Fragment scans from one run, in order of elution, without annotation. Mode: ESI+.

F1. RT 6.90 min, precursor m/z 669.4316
m/z	Abund (%)
359.208	3
358.204	23
357.201	100
335.219	3
298.185	7
297.179	48
104.992	11

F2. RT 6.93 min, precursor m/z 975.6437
m/z	Abund (%)
665.423	13
664.418	47
663.413	100
369.194	28
357.201	30
351.184	33
327.184	25
310.176	11
309.174	49
291.164	23

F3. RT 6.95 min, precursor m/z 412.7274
m/z	Abund (%)
412.726	55
392.223	9
370.699	11
362.186	7
336.224	23
335.220	100
306.207	10
289.177	8
170.102	7
153.073	12

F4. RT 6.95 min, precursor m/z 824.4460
m/z	Abund (%)
824.447	100
408.220	50
401.206	34
390.209	26
338.175	28
321.153	20
282.155	16
198.093	20
181.070	23
155.069	14

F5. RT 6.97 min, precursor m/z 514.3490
m/z	Abund (%)
514.349	100
496.335	7
484.339	11
482.329	5
466.328	4
300.160	5
246.109	10
232.092	9
218.111	4
108.043	5

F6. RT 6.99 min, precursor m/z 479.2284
m/z	Abund (%)
479.229	100
477.293	2
462.282	2
335.216	2
279.141	2
278.152	3
277.143	3
189.096	2
163.101	1
105.069	2

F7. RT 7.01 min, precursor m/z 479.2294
m/z	Abund (%)
479.229	100
477.277	1
348.220	1
315.194	1
283.172	1
279.150	1
191.093	1
189.088	1
167.043	1
148.049	1

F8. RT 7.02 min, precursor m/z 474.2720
m/z	Abund (%)
367.197	6
347.221	25
278.149	20
277.147	100
235.098	12
221.083	7
189.094	50
147.120	6
147.048	26
145.069	11

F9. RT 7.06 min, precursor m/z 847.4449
m/z	Abund (%)
847.446	100
827.476	4
826.468	3
772.411	3
725.342	4
647.380	3
468.209	5
363.234	3
362.235	6
262.181	5

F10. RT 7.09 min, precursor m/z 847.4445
m/z	Abund (%)
847.443	100
845.489	6
827.454	4
826.468	7
772.408	5
725.330	7
468.212	7
363.238	8
268.134	4
262.177	4

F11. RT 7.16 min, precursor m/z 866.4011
m/z	Abund (%)
866.403	100
401.200	16
299.158	31
289.177	17
271.156	18
233.119	16
168.079	16
146.105	16
145.103	30
139.057	18

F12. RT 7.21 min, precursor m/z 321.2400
m/z	Abund (%)
321.240	100
319.224	13
287.201	4

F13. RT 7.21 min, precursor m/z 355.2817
m/z	Abund (%)
355.281	100
237.222	4

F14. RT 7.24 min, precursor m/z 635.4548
m/z	Abund (%)
635.453	23
373.227	6
355.215	15
337.209	13
336.222	24
335.219	100
323.188	8
322.244	9
321.240	43
305.177	4

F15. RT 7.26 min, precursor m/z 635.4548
m/z	Abund (%)
635.454	18
356.216	4
355.217	11
337.206	8
336.223	17
335.219	100
323.190	5
322.244	12
321.240	40
305.178	4

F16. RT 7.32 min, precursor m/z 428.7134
m/z	Abund (%)
428.714	100
386.685	16
378.170	33
355.187	16
320.221	33
289.180	24
271.157	15
155.069	28
154.060	15
145.103	15

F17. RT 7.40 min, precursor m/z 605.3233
m/z	Abund (%)
605.323	100
603.383	11
602.376	28
489.298	8
428.207	10
418.237	7
409.192	8
171.061	12
155.069	7
111.042	6

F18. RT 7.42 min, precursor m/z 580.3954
m/z	Abund (%)
580.396	100
399.288	8
328.213	14
229.164	9
228.160	32
214.143	4
210.148	24
201.167	6
200.165	25
137.096	5

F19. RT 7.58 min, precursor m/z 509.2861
m/z	Abund (%)
509.288	100
507.320	11

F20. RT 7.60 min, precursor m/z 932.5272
m/z	Abund (%)
932.528	100
930.611	2
846.448	3
719.392	2
569.359	5

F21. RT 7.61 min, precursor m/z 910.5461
m/z	Abund (%)
910.543	100
636.379	14
523.294	19
495.300	31
396.194	14
388.259	12
251.158	58
190.086	12
162.089	12
134.096	40

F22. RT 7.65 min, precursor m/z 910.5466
m/z	Abund (%)
910.546	100
656.384	11
636.375	13
523.293	18
496.302	13
495.300	22
252.160	11
251.158	54
190.087	10
134.097	40

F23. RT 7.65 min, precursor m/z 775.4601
m/z	Abund (%)
775.461	100
754.481	5
650.372	5
649.366	20
648.362	35
387.254	5
385.244	6
277.160	5
276.160	8
268.096	7

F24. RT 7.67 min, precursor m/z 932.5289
m/z	Abund (%)
932.529	100
929.901	1
905.536	1
848.464	1
846.451	2
818.460	1
570.293	1
453.167	2
417.195	1
319.173	1

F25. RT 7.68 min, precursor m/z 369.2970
m/z	Abund (%)
369.296	100
367.237	24
268.260	8

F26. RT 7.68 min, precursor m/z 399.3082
m/z	Abund (%)
399.308	100
383.318	5
383.281	9
321.243	14
296.295	7
110.089	5

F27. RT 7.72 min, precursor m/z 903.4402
m/z	Abund (%)
903.438	100
901.511	6
537.219	5
535.219	6
457.169	12
391.217	14
388.217	5
357.248	5
264.143	5
264.108	5

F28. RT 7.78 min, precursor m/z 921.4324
m/z	Abund (%)
921.432	100
919.434	94
918.509	10
537.212	9
536.218	8
535.221	10
473.162	8
469.262	7
407.205	8
262.178	9

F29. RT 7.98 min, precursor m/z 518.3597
m/z	Abund (%)
518.359	100
515.382	5
446.303	18

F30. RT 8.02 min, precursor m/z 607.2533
m/z	Abund (%)
607.254	100
592.249	3
547.232	7
536.245	5
535.269	4
535.226	4
534.224	7
486.256	3
475.212	5
459.183	3

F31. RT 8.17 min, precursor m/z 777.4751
m/z	Abund (%)
777.477	100
663.422	7
652.380	6
651.378	12
650.377	45
604.540	5
603.528	7
553.325	6
399.227	9
278.175	8

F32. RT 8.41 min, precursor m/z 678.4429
m/z	Abund (%)
678.447	21
676.420	5
363.254	8
351.247	5
350.239	23
349.236	100
151.116	6

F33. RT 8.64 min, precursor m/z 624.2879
m/z	Abund (%)
624.286	35
622.393	45
622.029	100
621.391	43
559.233	15
558.016	9
551.259	10
550.256	13
540.007	10
531.237	13

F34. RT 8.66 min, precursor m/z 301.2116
m/z	Abund (%)
301.211	100
285.216	4
277.260	3
276.260	12
275.256	5
259.252	5
258.252	43
257.248	16
240.243	16
138.140	4

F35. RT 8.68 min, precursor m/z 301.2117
m/z	Abund (%)
301.210	100
277.268	6
276.262	13
275.259	8
259.253	11
258.250	76
257.247	15
241.243	8
240.241	10
222.227	8

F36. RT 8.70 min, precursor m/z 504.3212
m/z	Abund (%)
504.321	100
256.091	6
255.096	4
254.091	17

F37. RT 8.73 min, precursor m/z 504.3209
m/z	Abund (%)
504.320	100
256.087	8
255.096	7
254.136	5
254.092	21

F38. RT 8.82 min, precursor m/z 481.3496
m/z	Abund (%)
481.349	100
478.319	3

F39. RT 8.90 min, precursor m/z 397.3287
m/z	Abund (%)
397.329	100
372.200	5
349.185	7
315.173	7
313.172	14
296.295	10
254.099	8
172.094	7
153.089	5
132.996	6

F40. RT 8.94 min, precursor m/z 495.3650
m/z	Abund (%)
495.365	100
185.055	6
172.098	8

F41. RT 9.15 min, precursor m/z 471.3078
m/z	Abund (%)
471.307	100
411.273	5
335.222	17
172.098	8
137.096	25

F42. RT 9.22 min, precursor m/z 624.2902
m/z	Abund (%)
624.290	29
622.029	100
605.274	18
574.253	9
573.248	15
546.256	12
545.254	37
540.005	11
535.267	10
459.216	6

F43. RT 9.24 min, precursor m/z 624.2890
m/z	Abund (%)
624.287	29
622.029	100
606.279	13
574.253	12
573.250	13
546.263	13
545.254	34
540.005	17
477.989	11
475.991	15

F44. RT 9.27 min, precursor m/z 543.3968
m/z	Abund (%)
543.397	100
472.346	6
471.348	17
470.344	36
416.298	12
348.236	6
321.210	5
292.206	6
155.049	5
107.083	5

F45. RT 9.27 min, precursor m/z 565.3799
m/z	Abund (%)
565.379	100
563.423	7
404.750	5

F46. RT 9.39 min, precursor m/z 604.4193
m/z	Abund (%)
604.417	100
319.223	5

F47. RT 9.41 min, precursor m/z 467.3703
m/z	Abund (%)
467.541	4
467.370	100
466.538	11

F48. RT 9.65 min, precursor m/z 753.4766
m/z	Abund (%)
753.475	100
564.357	12
563.351	41
538.345	25
537.337	76
218.141	14
217.144	12
216.143	27
205.141	11
175.134	11

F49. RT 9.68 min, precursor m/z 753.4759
m/z	Abund (%)
753.476	100
564.360	20
563.352	46
537.335	37
219.142	18
218.138	20
217.142	19
216.142	31
175.141	12
173.118	23

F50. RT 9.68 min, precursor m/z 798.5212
m/z	Abund (%)
798.521	100
795.476	11
607.407	15
431.267	18
205.163	11
195.007	10
167.089	18
164.116	10
145.100	12
117.089	20

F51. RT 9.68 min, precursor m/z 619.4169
m/z	Abund (%)
619.416	100
617.426	7
540.005	14
477.990	9
413.977	8
393.967	11
337.166	7
331.949	5
289.938	5
141.055	5

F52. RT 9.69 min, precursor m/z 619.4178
m/z	Abund (%)
619.416	100
540.005	20
477.992	11
393.971	11
351.961	10
337.159	16
331.955	11
287.946	11
269.932	11
246.924	11

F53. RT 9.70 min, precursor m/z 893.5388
m/z	Abund (%)
893.541	100
834.519	9
833.517	12
630.422	5
447.322	13
419.247	4
271.184	4
195.023	4
175.131	4

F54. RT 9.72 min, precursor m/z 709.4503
m/z	Abund (%)
709.450	100
521.332	7
520.331	22
519.329	55
494.316	20
493.314	50
219.139	7
218.137	23
217.144	16
216.141	10

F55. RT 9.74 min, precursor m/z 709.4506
m/z	Abund (%)
709.451	100
520.332	15
519.328	54
495.319	5
494.317	17
493.313	55
219.143	5
218.138	15
217.145	9
216.141	12

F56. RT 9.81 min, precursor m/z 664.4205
m/z	Abund (%)
664.422	100
476.300	15
475.302	32
450.294	12
449.289	48
218.138	8
217.146	18
216.143	17
162.076	6
124.087	5

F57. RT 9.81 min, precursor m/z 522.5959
m/z	Abund (%)
522.594	100
270.314	5

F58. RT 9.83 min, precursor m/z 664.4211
m/z	Abund (%)
664.419	100
477.314	4
476.301	10
475.301	30
450.288	12
449.287	53
363.175	4
218.139	13
217.144	7
216.143	12

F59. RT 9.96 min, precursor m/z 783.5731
m/z	Abund (%)
781.500	3
415.275	6
414.266	15
413.266	68
395.309	5
394.301	35
393.297	100
391.308	3
307.234	3
301.144	7

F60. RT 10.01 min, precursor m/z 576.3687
m/z	Abund (%)
576.368	100
574.445	10
574.410	19
573.445	12
387.249	24
362.238	11
361.282	6
361.235	34
219.076	8
216.142	8

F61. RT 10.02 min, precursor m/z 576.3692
m/z	Abund (%)
576.369	100
574.445	13
574.404	22
573.443	10
387.252	24
362.241	10
361.233	32
240.085	10
216.142	8
196.093	12

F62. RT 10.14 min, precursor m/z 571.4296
m/z	Abund (%)
571.429	100
500.377	4
499.380	21
498.376	48
445.332	5
444.329	16
348.235	6
320.241	3
278.194	4
155.052	3

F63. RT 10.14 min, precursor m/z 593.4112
m/z	Abund (%)
593.411	100

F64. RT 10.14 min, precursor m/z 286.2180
m/z	Abund (%)
286.219	100
284.294	4
279.202	1
278.193	6
265.714	2
265.212	6
224.145	1
126.038	1
113.029	2
107.084	1

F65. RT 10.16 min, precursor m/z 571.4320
m/z	Abund (%)
571.431	100
500.380	7
499.379	32
498.378	80
445.333	7
444.331	23
348.236	7
320.240	5
278.192	5
135.117	4

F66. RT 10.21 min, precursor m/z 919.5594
m/z	Abund (%)
919.559	91
678.298	14
677.299	30
659.290	14
593.263	11
592.268	49
591.260	100
559.235	22
532.242	17
531.238	35

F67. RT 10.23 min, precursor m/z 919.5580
m/z	Abund (%)
919.557	70
678.303	15
677.298	37
659.290	17
592.264	35
591.261	100
559.233	11
532.240	13
531.239	38
503.246	11

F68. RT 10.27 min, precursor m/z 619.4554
m/z	Abund (%)
602.446	60
601.446	87
558.014	98
540.007	90
475.993	63
457.988	60
455.993	75
393.977	100
237.109	68
235.133	75

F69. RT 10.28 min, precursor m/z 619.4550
m/z	Abund (%)
602.449	47
601.451	62
540.006	100
413.977	71
393.968	66
363.225	51
354.939	51
345.197	67
269.945	46
216.138	50

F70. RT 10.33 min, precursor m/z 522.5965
m/z	Abund (%)
522.596	100
270.318	12

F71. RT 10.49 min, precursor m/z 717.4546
m/z	Abund (%)
717.453	100
715.505	4
462.214	4
461.213	12
420.286	4
419.277	11
322.168	16
321.168	50
175.131	5
173.132	6

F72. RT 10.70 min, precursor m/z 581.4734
m/z	Abund (%)
581.475	100
579.347	4
542.443	4
268.114	6

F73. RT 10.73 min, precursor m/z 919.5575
m/z	Abund (%)
919.556	74
678.298	25
677.296	28
592.264	28
591.262	100
559.234	19
532.242	13
531.239	15
503.244	14
476.257	12

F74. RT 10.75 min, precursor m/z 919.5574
m/z	Abund (%)
919.558	100
678.298	19
677.299	39
659.282	14
592.262	34
591.261	91
559.232	14
532.244	15
531.239	21
504.252	14

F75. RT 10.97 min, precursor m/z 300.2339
m/z	Abund (%)
300.234	100
298.309	4
280.223	6
279.226	17
184.889	9

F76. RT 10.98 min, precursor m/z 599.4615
m/z	Abund (%)
599.461	100
528.408	7
527.411	23
526.407	62
508.397	3
473.363	5
472.361	15
404.299	3
376.266	4
155.052	2

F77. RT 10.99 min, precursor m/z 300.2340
m/z	Abund (%)
300.234	100
279.732	3
279.228	5
222.126	3
180.080	1
168.083	1
166.164	2
162.907	1
151.056	1
133.100	2

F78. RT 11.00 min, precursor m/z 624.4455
m/z	Abund (%)
624.450	5
622.446	75
622.029	7
621.442	100

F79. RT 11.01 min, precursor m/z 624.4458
m/z	Abund (%)
624.443	6
622.445	64
622.027	15
621.442	100
554.463	3
540.007	3
331.961	2
285.169	4

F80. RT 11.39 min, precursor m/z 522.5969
m/z	Abund (%)
522.595	100
505.486	7

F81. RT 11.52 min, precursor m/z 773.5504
m/z	Abund (%)
773.554	100
770.608	11
769.609	11
737.506	12
665.440	10
633.418	8
621.414	10
489.312	9
429.298	9
282.246	8

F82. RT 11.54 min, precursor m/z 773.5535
m/z	Abund (%)
773.554	100
737.511	6
651.516	6
621.415	8
563.376	7
549.373	6
533.256	6
286.242	6
281.249	7
117.091	6

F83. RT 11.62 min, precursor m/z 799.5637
m/z	Abund (%)
799.569	100
795.603	11
737.481	7
673.458	7
447.309	6
329.250	7
307.263	8
186.121	8
117.091	15
115.079	8

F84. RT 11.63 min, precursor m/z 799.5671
m/z	Abund (%)
799.569	100
797.539	5
795.607	7
781.514	5
679.456	6
663.784	4
308.262	6
307.262	5
175.131	5
161.115	4

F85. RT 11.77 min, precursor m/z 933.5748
m/z	Abund (%)
933.576	100
636.293	29
605.275	9
604.262	10
578.284	17
577.282	36
563.266	9
549.247	17
519.237	9
518.230	32

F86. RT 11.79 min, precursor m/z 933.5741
m/z	Abund (%)
933.575	100
665.299	17
637.298	16
636.293	37
605.276	14
578.284	21
577.282	40
563.264	15
519.233	17
518.231	48

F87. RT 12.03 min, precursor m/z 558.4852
m/z	Abund (%)
558.655	5
558.556	17
558.485	100

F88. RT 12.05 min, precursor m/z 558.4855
m/z	Abund (%)
558.558	12
558.486	100

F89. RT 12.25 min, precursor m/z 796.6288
m/z	Abund (%)
796.629	45
793.504	6
626.921	5
335.262	5
310.282	30
309.279	100
233.190	10
208.141	5
165.087	5
121.064	5

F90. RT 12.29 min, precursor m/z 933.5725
m/z	Abund (%)
933.574	100
692.308	20
691.311	33
660.291	16
659.288	29
631.288	22
606.275	41
605.276	91
546.260	17
545.255	58

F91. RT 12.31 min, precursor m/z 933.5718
m/z	Abund (%)
933.572	100
692.316	12
691.313	42
660.289	13
659.287	26
606.280	19
605.274	91
573.245	14
546.258	11
545.254	37

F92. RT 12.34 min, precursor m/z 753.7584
m/z	Abund (%)
751.526	13
751.452	13
731.013	12
723.497	14
605.398	12
591.896	12
563.365	12
433.282	14
310.282	33
309.278	100

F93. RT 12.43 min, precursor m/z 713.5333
m/z	Abund (%)
713.531	100
711.428	9
710.587	5
547.370	6
318.257	8
309.271	8
103.079	6

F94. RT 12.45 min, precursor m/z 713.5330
m/z	Abund (%)
713.531	100
711.431	3
679.457	3
665.439	3
505.339	4
489.321	3
447.299	3
291.869	5
175.132	3

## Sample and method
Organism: Cyanobacteria
Acquired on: maXis
Study: Cyanobacteria Plate 32 33 34
MassIVE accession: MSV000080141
